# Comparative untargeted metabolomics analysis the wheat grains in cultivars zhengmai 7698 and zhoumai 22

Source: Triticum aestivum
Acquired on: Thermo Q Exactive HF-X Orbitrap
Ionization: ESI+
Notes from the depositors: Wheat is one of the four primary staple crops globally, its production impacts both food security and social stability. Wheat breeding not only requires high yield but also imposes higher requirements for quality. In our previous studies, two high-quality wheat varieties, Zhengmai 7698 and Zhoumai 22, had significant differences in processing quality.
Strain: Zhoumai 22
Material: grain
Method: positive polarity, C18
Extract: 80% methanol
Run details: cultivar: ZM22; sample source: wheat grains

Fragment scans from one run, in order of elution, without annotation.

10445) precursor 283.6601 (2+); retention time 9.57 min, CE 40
56.9655 8
57.0706 8
86.0969 9
104.1072 21
112.9911 16
120.5192 9
129.5243 36
131.0015 8
138.5295 14
148.5320 35
157.5373 48
164.5452 8
184.0733 29
258.6416 10
267.6466 100
268.1484 25
276.6521 22
283.6599 7

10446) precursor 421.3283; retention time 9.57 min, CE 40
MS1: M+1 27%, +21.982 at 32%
56.9655 2
80.9483 2
90.9770 4
184.0747 2
214.2245 12
216.9234 2
226.9525 2
300.9569 3
403.3186 29
404.3219 4
421.3290 100

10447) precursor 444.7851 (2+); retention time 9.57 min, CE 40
86.0970 16
90.9769 10
104.1074 27
112.9914 13
129.5245 31
138.5296 15
148.5322 33
157.5376 50
184.0735 33
240.0998 9
267.6472 22
313.2056 11
319.1945 24
337.2051 16
359.0279 9
377.2662 46
444.7856 100
478.3287 21

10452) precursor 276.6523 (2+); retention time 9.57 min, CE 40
58.7510 7
62.6523 16
62.6560 14
67.5825 9
87.0324 8
94.2567 7
104.1070 27
121.1371 8
129.5237 8
149.5491 11
150.0498 17
150.5482 11
157.5386 15
267.6468 19
300.9659 100
307.2232 10
378.5664 9
462.2516 9

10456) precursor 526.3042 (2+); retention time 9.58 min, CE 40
86.0970 11
104.1073 100
162.9469 4
180.9574 7
198.9680 5
203.0082 12
262.0820 5
577.1627 4
845.4017 21
846.4052 6

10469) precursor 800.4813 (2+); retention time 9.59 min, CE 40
124.9378 36
142.9476 17
146.9819 16
184.0743 38
213.4131 82
213.4395 100
243.0855 11
300.9652 50
459.1863 17
459.2501 26
461.2049 21
477.1969 47
518.3232 34
519.2983 17
520.2986 34
521.3105 21
522.3137 29
1083.8943 11

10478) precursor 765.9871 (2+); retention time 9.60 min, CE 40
146.9819 60
184.0742 8
215.3418 60
243.9252 4
265.4392 5
300.9672 17
313.2745 7
437.8733 5
459.2482 54
460.2502 7
518.3220 100
519.3272 16
583.4720 18
707.4608 38
886.5123 5
1013.6443 13
1014.6505 8

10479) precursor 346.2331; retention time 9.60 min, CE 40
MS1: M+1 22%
90.9771 100
218.1013 5
278.2462 8

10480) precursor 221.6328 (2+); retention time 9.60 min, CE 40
58.0659 73
62.4983 4
67.0548 6
81.0702 7
90.9772 100
95.0861 13
96.0813 9
109.1013 7
138.0914 12
148.0760 5
160.0762 5
162.1275 4
300.9775 10

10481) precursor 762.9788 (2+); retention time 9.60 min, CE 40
125.0000 17
184.0735 100
185.0771 26
186.0780 12
515.3140 10
515.8156 5
762.9781 10
926.5170 5
1421.8608 5

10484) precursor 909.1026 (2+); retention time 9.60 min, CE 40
134.6703 16
200.5435 16
203.3594 16
215.4180 96
215.4414 100
215.4729 18
234.9158 16
286.9915 54
300.9388 30
300.9854 29
383.7139 16
459.2509 30
500.8839 17
518.3232 23
556.3315 15
613.4910 16
653.4667 17
1284.9806 18

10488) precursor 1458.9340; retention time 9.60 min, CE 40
104.1074 65
105.1108 5
146.9817 16
300.9721 20
313.2734 8
459.2482 35
460.2494 16
518.3221 100
519.3256 51
713.4453 7

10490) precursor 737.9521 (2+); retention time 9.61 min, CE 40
104.1074 74
120.9663 100
124.9998 17
164.0084 99
184.0735 70
300.9485 13
319.1948 38
337.2050 25
437.2043 32
496.3391 35
567.1611 14
575.5042 16
597.4856 53
635.1511 21
695.4619 70
717.3414 15
737.9540 66
814.5211 20

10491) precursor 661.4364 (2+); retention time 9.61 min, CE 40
104.1074 72
117.7246 10
121.2120 9
125.0002 16
146.9814 24
157.5396 10
181.6274 8
193.7394 10
203.0079 21
262.0828 23
270.8529 12
300.9637 100
459.2498 24
518.3213 26
550.1812 12
710.2441 34
801.7211 12
804.5433 25

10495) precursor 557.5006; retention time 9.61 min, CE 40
104.1074 13
278.2456 12
300.9599 11
302.2455 100

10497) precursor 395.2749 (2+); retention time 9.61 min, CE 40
86.0969 12
104.1074 20
112.9912 18
120.5192 7
129.5244 37
138.5296 15
148.5321 40
157.5375 54
184.0735 28
213.3672 10
258.6418 9
267.6469 100
268.1486 27
276.6523 32
312.2212 9
313.2028 8
395.2748 24
478.3282 8

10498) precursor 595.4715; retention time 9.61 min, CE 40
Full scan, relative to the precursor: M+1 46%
56.9656 4
84.9602 41
294.2106 12
310.2056 5
312.2210 72
330.2315 11
340.2159 100
341.2197 4
358.2264 14

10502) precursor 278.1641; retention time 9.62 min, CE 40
62.4706 100
108.4880 46
117.8580 39
157.6033 39
275.9013 38

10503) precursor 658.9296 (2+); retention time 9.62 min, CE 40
104.1074 100
125.0001 16
136.9308 5
162.9462 9
163.0158 13
180.9578 17
184.0739 8
198.9680 16
300.9759 5
359.1790 5
502.3297 34
503.3296 10
518.3094 12
518.8093 7
658.9305 29
814.5227 8
932.5038 5
1212.7437 5

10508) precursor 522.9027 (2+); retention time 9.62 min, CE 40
86.0969 17
104.1072 7
124.9998 13
129.5243 5
148.5321 6
157.5374 11
184.0732 100
185.0768 5
214.7960 4
267.6467 12
276.6525 4
395.2745 19
395.7761 7

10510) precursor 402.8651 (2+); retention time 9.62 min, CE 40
147.6088 6
149.5488 10
156.6143 34
157.1160 4
165.6196 45
166.1215 7
174.6250 15
275.2370 100
275.7388 33
276.2391 4
284.2422 17
284.7445 6
291.2501 6
312.2208 6
371.2559 15
387.2864 16
387.7874 7
402.8652 57

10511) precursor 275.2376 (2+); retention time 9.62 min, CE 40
56.9655 7
147.6088 8
149.5498 5
156.6142 34
165.6195 63
166.1212 9
172.6273 9
174.6248 32
181.6329 4
256.2637 4
258.6416 4
275.2369 100
284.2422 19
284.7427 4
291.2502 12
291.7515 4
295.7498 5
312.2203 6

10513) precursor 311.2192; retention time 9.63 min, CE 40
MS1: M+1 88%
278.2453 5
279.2491 77
280.2527 4
300.9441 4
311.2217 100

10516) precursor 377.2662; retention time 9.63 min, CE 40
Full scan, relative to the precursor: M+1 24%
300.9471 1
300.9891 1
377.2662 100

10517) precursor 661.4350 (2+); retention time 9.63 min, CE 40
104.1075 88
128.8821 20
146.9815 21
262.0827 28
300.9662 100
380.7206 17
406.2808 21
494.7757 19
502.3263 32
518.3224 41
711.6132 41

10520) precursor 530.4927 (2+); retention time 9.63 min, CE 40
147.6088 8
156.6142 33
165.6196 35
174.6248 14
198.9744 8
275.2369 90
275.7389 21
284.2424 18
291.2503 8
312.2206 5
402.8649 100
403.3665 35
499.1748 5

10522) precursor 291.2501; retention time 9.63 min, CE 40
56.9656 9
57.0706 4
166.1213 7
275.2371 100
275.7387 26
284.2423 17
284.7442 5
291.2509 12

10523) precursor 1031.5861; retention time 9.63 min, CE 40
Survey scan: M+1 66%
124.1008 13
289.0574 16
300.9577 100
709.8716 42
963.5980 31
1009.9637 15

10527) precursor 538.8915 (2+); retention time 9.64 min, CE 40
86.0970 44
104.1074 33
125.0002 14
163.0153 15
213.5587 11
213.5943 21
256.2638 12
282.2798 9
283.2817 12
300.9683 9
319.1946 100
320.1976 19
337.2050 89
338.2087 16
410.7608 11
502.3297 92
503.3331 26
504.3409 10

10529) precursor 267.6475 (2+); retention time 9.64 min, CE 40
56.9655 13
57.0707 15
86.0970 17
104.1074 38
112.9913 27
120.5193 15
129.5244 73
131.0017 16
138.5297 33
148.5322 70
157.5375 100
164.5454 19
180.9573 10
184.0735 52
258.6417 20
267.6470 76
276.6523 17
313.2051 14

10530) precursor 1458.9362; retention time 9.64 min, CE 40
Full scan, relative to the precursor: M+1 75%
104.1074 56
146.9822 14
217.0659 4
300.9672 13
313.2732 10
459.2484 35
518.3222 100
519.3243 6

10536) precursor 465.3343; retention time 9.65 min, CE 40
57.0705 1
139.9018 1
205.0473 2
213.9940 2
214.0211 5
214.0566 11
214.0881 3
214.1152 1
215.2052 1
215.2307 5
215.2512 7
215.2708 3
223.8287 1
285.1572 2
300.9756 4
433.3498 1
465.3388 100

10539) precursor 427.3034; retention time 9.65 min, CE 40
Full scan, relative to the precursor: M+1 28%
69.0706 1
90.9773 1
97.0651 1
300.9708 2
427.3034 100

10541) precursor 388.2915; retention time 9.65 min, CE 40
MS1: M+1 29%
104.1059 4
278.2334 9
292.2124 4
294.2281 9
296.2433 17
314.2540 28
315.2565 4
324.2390 17
332.2647 30
333.2679 5
342.2490 100
343.2515 13
356.1885 13
356.2648 11
360.2597 90
361.2618 13
374.2763 9

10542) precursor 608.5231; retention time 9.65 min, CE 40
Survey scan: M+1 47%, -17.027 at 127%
54.0135 4
104.1073 6
195.9686 4
218.1015 26
261.9845 4
264.9336 4
278.2463 14
300.9416 5
353.2659 100
437.2050 21
505.1882 4
541.1688 4

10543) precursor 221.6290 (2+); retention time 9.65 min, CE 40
58.0659 51
67.0548 4
81.0705 9
90.9771 100
95.0861 11
96.0814 8
109.1012 5
138.0912 9
300.9668 10

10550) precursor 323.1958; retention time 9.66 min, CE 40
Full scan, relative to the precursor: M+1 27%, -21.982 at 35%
217.0819 1
275.2372 1
323.1952 100

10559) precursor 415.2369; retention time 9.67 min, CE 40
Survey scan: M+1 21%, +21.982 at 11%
56.9655 18
112.9912 5
131.0016 5
295.1946 25
313.2048 100
314.2082 9
327.2210 7
331.2153 30
369.2314 18
415.2337 32

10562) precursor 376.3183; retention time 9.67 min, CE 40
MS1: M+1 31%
60.9584 1
78.9119 1
88.9531 6
213.8030 8
298.2046 1
300.9596 2
316.2143 6
316.2505 1
334.2231 1
334.2635 1
344.2091 9
345.2110 1
362.2187 1
376.3193 100

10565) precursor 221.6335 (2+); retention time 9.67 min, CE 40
58.0659 44
67.0547 4
81.0704 9
90.9771 100
95.0860 10
96.0813 6
109.1013 5
138.0913 7
300.9764 5

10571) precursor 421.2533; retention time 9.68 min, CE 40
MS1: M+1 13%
80.9483 6
90.9772 100
216.9235 8
226.9523 4
300.9597 9
353.2664 50
354.2711 6
403.3172 5
407.2808 4

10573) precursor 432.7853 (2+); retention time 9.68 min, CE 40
86.0971 14
104.1074 26
112.9914 16
129.5245 33
138.5298 14
148.5323 29
157.5377 54
184.0737 34
214.1075 9
240.0998 9
267.6472 24
276.6526 9
295.1945 8
313.2056 27
313.2720 12
331.2168 9
432.7856 100
478.3291 21

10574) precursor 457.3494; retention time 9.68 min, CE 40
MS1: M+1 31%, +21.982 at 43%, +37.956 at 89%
81.0702 1
95.0859 1
120.9663 1
261.1319 1
300.9687 1
457.3501 100

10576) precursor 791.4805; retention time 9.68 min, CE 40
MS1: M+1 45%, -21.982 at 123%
124.9375 9
176.9926 7
184.0735 9
198.9745 100
216.9855 5
300.9547 8
791.4789 53

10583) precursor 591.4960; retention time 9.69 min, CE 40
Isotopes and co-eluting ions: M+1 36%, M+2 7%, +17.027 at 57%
104.1072 1
216.0926 3
300.9813 1
591.4965 100

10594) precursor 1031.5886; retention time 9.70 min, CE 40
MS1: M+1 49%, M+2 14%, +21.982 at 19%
215.0209 100
215.0475 37
300.7585 11
300.9615 38
312.3215 12
346.7953 10
420.7312 14
521.3163 13
527.7971 10
683.3644 14
813.2404 11
963.5977 48

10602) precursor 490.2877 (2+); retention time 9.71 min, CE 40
73.0291 4
81.0705 6
85.0290 6
91.0395 4
95.0861 6
97.0288 6
98.9758 8
110.9757 6
158.9967 6
170.9967 7
216.1313 4
319.1946 36
320.1987 5
337.2053 27
337.2721 4
350.1670 57
350.6687 17
490.2870 100

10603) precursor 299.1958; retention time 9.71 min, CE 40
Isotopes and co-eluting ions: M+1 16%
57.0706 1
104.1071 1
112.9910 1
184.0741 1
268.1483 1
282.2790 1
299.1955 100

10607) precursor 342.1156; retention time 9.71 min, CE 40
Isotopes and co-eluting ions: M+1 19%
57.0707 1
84.9603 3
86.9562 1
86.9643 1
90.9772 1
223.1541 1
283.2632 1
296.2136 2
300.9718 3
312.2193 1
313.2222 1
314.2249 6
332.2348 1
342.1162 100

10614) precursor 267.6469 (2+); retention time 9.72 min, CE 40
56.9656 13
57.0706 14
86.0969 19
104.1074 42
112.9913 29
120.5192 15
129.5244 72
131.0016 18
138.5296 31
148.5322 68
157.5375 100
164.5452 19
184.0734 55
214.3070 22
258.6413 20
267.6469 80
276.6524 19
313.2044 12

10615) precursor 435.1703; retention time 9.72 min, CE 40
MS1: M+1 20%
90.9771 24
299.1957 100
300.1994 8
367.1830 13

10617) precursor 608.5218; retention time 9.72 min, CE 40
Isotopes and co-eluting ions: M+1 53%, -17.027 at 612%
50.0247 10
60.9920 12
184.0730 11
216.0870 100
300.9484 23
300.9821 19
353.2670 59
437.2036 23

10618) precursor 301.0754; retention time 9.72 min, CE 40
218.1248 8
245.0770 6
301.0784 100

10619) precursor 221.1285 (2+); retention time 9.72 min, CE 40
58.0659 21
90.9771 97
138.0912 4
221.1287 100

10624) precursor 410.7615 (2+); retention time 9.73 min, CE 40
67.0549 5
71.0736 7
81.0705 6
86.0969 41
95.0859 5
125.0000 13
163.0154 15
184.0738 7
270.6411 5
319.1943 100
320.1979 16
337.2048 70
338.2076 12
351.2198 9
364.2520 7
502.3288 71
503.3329 18
504.3401 6

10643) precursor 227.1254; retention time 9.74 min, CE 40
90.9770 100
158.9641 18
227.1234 7

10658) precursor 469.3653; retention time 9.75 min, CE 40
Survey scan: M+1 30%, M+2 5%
214.9780 1
215.0038 3
300.9518 1
437.2182 1
469.3675 100

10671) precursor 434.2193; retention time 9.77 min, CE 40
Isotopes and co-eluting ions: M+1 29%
86.0967 5
90.9771 19
299.1958 88
300.9474 5
304.2611 100
305.2650 11
367.1832 11

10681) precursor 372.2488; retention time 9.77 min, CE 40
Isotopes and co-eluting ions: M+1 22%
90.9771 100
214.9687 7
214.9947 4
304.2613 57
305.2664 4
340.2178 5

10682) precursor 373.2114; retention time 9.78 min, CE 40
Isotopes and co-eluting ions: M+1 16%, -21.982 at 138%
73.0474 1
84.9601 1
90.9771 15
91.0576 1
91.9803 1
215.7665 1
300.9476 1
305.2644 8
313.2208 1
331.2319 1
341.2207 1
359.0291 1
373.2114 100

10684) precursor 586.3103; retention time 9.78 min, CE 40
104.1074 10
304.2610 100
305.2646 28
518.3223 10

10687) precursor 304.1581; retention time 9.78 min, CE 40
216.0009 41
216.0376 100
300.9622 43

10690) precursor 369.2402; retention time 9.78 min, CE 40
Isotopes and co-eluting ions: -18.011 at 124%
56.9656 23
88.9531 8
112.9916 5
295.1946 19
300.9641 5
313.2050 100
314.2090 7
327.2195 9
331.2156 35
341.2336 5
342.2297 18
355.2119 4
369.2369 16

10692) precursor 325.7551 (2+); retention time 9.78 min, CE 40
56.9656 21
57.0707 26
62.0608 29
69.0706 10
71.0862 15
81.0705 8
83.0861 9
95.0860 12
131.0016 44
149.0122 36
206.6406 29
282.2791 13
313.2050 30
320.2262 8
325.7551 100
331.2154 8
338.2366 31
412.2737 13

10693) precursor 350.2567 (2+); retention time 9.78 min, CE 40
56.9655 6
57.0706 14
71.0862 9
85.1017 5
95.0859 5
112.0283 17
131.0016 17
149.0122 13
223.0490 10
231.1429 14
295.1945 8
313.2048 24
322.2590 13
331.2155 6
340.2699 9
350.2568 100
368.2644 7
387.2412 5

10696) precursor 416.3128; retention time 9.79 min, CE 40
56.9655 15
112.9911 3
131.0016 3
295.1943 4
296.1978 16
313.2049 19
314.2083 68
315.2105 5
328.2236 5
331.2158 6
332.2189 20
370.2342 17
416.3133 100

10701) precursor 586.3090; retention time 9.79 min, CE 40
304.2607 100
305.2643 29

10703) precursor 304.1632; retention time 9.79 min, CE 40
213.3456 36
213.3716 100
300.9798 27

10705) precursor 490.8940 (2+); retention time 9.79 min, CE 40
71.0861 6
95.0859 5
112.0283 17
131.0016 15
149.0121 9
223.0488 11
231.1429 9
295.1944 7
313.2047 21
319.1941 7
331.2150 5
337.2048 5
350.1666 9
350.2573 100
350.7592 33
387.2412 7

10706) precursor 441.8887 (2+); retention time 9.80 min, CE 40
160.6168 20
169.6219 46
170.1237 7
176.6298 5
178.6274 14
301.2523 100
301.7542 34
441.8888 8

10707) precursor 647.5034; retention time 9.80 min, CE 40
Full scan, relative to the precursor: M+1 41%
84.9603 18
318.2105 10
320.2261 19
336.2213 14
338.2367 78
339.2397 4
366.2316 100
367.2354 6

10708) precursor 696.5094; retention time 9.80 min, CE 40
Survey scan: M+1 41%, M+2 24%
56.9655 12
112.9914 4
295.1946 31
313.2050 100
327.2211 6
331.2154 29
338.2374 6
366.2318 6
369.2310 14
415.2366 78

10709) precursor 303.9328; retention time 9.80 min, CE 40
216.0208 96
216.0280 100
216.0619 46

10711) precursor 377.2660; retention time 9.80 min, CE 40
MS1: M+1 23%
213.9247 7
300.9756 2
377.2654 100
